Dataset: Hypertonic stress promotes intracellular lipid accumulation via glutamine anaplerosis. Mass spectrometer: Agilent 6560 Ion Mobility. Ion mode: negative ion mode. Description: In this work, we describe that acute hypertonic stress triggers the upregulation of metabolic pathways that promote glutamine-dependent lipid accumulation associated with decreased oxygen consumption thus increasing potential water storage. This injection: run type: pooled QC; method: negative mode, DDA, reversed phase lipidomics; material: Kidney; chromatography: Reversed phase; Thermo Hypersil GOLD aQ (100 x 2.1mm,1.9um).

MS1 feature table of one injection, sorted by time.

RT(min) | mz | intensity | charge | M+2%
20.47 | 268.9981 | 4.1e3 | - | -
20.47 | 315.0068 | 4.0e3 | - | -
20.47 | 361.0067 | 3.7e3 | - | -
20.47 | 775.0467 | 3.6e3 | - | -
20.47 | 274.9995 | 3.6e3 | - | -
20.47 | 937.0597 | 3.3e3 | - | -
20.49 | 319.0047 | 5.3e3 | - | -
20.49 | 517.0185 | 4.4e3 | - | -
20.49 | 371.0091 | 4.2e3 | - | -
20.49 | 643.0332 | 4.1e3 | - | -
20.49 | 409.0079 | 3.5e3 | - | -
20.49 | 623.0393 | 3.4e3 | - | -
20.50 | 307.0026 | 5.8e3 | - | -
20.50 | 561.0292 | 4.4e3 | - | -
20.50 | 220.9846 | 3.7e3 | - | -
20.51 | 777.0457 | 4.0e3 | - | -
20.51 | 441.0142 | 3.9e3 | - | -
20.51 | 599.0279 | 3.7e3 | - | -
20.51 | 571.0291 | 3.4e3 | - | -
20.51 | 162.9824 | 3.4e3 | - | -
20.52 | 389.0078 | 4.7e3 | - | -
20.52 | 589.0287 | 4.4e3 | - | -
20.52 | 509.0219 | 4.3e3 | - | -
20.52 | 743.0415 | 4.0e3 | - | -
20.52 | 707.0410 | 3.8e3 | - | -
20.52 | 411.0092 | 3.7e3 | - | -
20.52 | 847.0528 | 3.7e3 | - | -
20.52 | 803.0473 | 3.6e3 | - | -
20.52 | 855.0514 | 3.6e3 | - | -
20.52 | 573.0317 | 3.5e3 | - | -
20.54 | 481.0194 | 4.5e3 | - | -
20.54 | 343.0058 | 4.3e3 | - | -
20.54 | 439.0101 | 3.9e3 | - | -
20.54 | 395.0117 | 3.8e3 | - | -
20.55 | 241.0085 | 5.3e3 | - | -
20.55 | 493.0214 | 4.5e3 | - | -
20.55 | 301.0036 | 4.2e3 | - | -
20.55 | 475.0198 | 3.9e3 | - | -
20.55 | 761.0434 | 3.9e3 | - | -
20.55 | 733.0413 | 3.9e3 | - | -
20.55 | 457.0153 | 3.8e3 | - | -
20.55 | 503.0153 | 3.8e3 | - | -
20.55 | 296.9990 | 3.6e3 | - | -
20.55 | 245.0030 | 3.4e3 | - | -
20.57 | 285.0000 | 4.0e3 | - | -
20.57 | 871.0543 | 3.6e3 | - | -
20.57 | 266.9880 | 3.5e3 | - | -
20.57 | 303.0002 | 3.5e3 | - | -
20.57 | 807.0479 | 3.4e3 | - | -
20.59 | 333.0089 | 4.5e3 | - | -
20.59 | 413.0115 | 4.4e3 | - | -
20.59 | 719.0405 | 4.2e3 | - | -
20.59 | 365.0117 | 3.9e3 | - | -
20.59 | 387.0172 | 3.6e3 | - | -
20.59 | 511.0176 | 3.6e3 | - | -
20.59 | 443.0202 | 3.5e3 | - | -
20.59 | 995.0633 | 3.5e3 | - | -
20.59 | 915.0566 | 3.4e3 | - | -
20.60 | 789.0475 | 4.4e3 | - | -
20.60 | 521.0219 | 4.3e3 | - | -
20.60 | 725.0391 | 4.1e3 | - | -
20.60 | 295.0003 | 3.9e3 | - | -
20.62 | 341.0048 | 6.8e3 | - | -
20.62 | 445.0119 | 4.6e3 | - | -
20.62 | 361.0095 | 4.2e3 | - | -
20.62 | 254.9884 | 4.2e3 | - | -
20.62 | 276.9951 | 4.0e3 | - | -
20.62 | 783.0461 | 3.9e3 | - | -
20.62 | 723.0347 | 3.6e3 | - | -
20.63 | 601.0286 | 4.5e3 | - | -
20.63 | 587.0273 | 4.1e3 | - | -
20.63 | 209.0034 | 3.8e3 | - | -
20.63 | 335.0090 | 3.5e3 | - | -
20.63 | 633.0264 | 3.4e3 | - | -
20.65 | 325.1851 | 6.1e3 | - | -
20.65 | 613.0297 | 4.4e3 | - | -
20.65 | 473.0162 | 4.1e3 | - | -
20.65 | 561.0270 | 3.9e3 | - | -
20.65 | 673.0346 | 3.9e3 | - | -
20.65 | 553.0258 | 3.7e3 | - | -
20.65 | 567.0242 | 3.6e3 | - | -
20.65 | 273.0146 | 3.5e3 | - | -
20.66 | 399.0115 | 4.7e3 | - | -
20.66 | 367.0078 | 4.6e3 | - | -
20.66 | 355.0153 | 4.6e3 | - | -
20.66 | 299.0011 | 4.3e3 | - | -
20.66 | 296.9970 | 4.2e3 | - | -
20.66 | 533.0240 | 4.0e3 | - | -
20.66 | 507.0234 | 3.9e3 | - | -
20.66 | 513.0270 | 3.6e3 | - | -
20.66 | 649.0373 | 3.4e3 | - | -
20.68 | 319.0018 | 5.5e3 | - | -
20.68 | 385.0110 | 4.8e3 | - | -
20.68 | 242.9877 | 4.3e3 | - | -
20.68 | 353.0037 | 3.6e3 | - | -
20.68 | 571.0222 | 3.6e3 | - | -
20.68 | 881.0506 | 3.4e3 | - | -
20.68 | 511.0230 | 3.4e3 | - | -
20.69 | 505.0105 | 4.5e3 | - | -
20.69 | 289.0087 | 4.1e3 | - | -
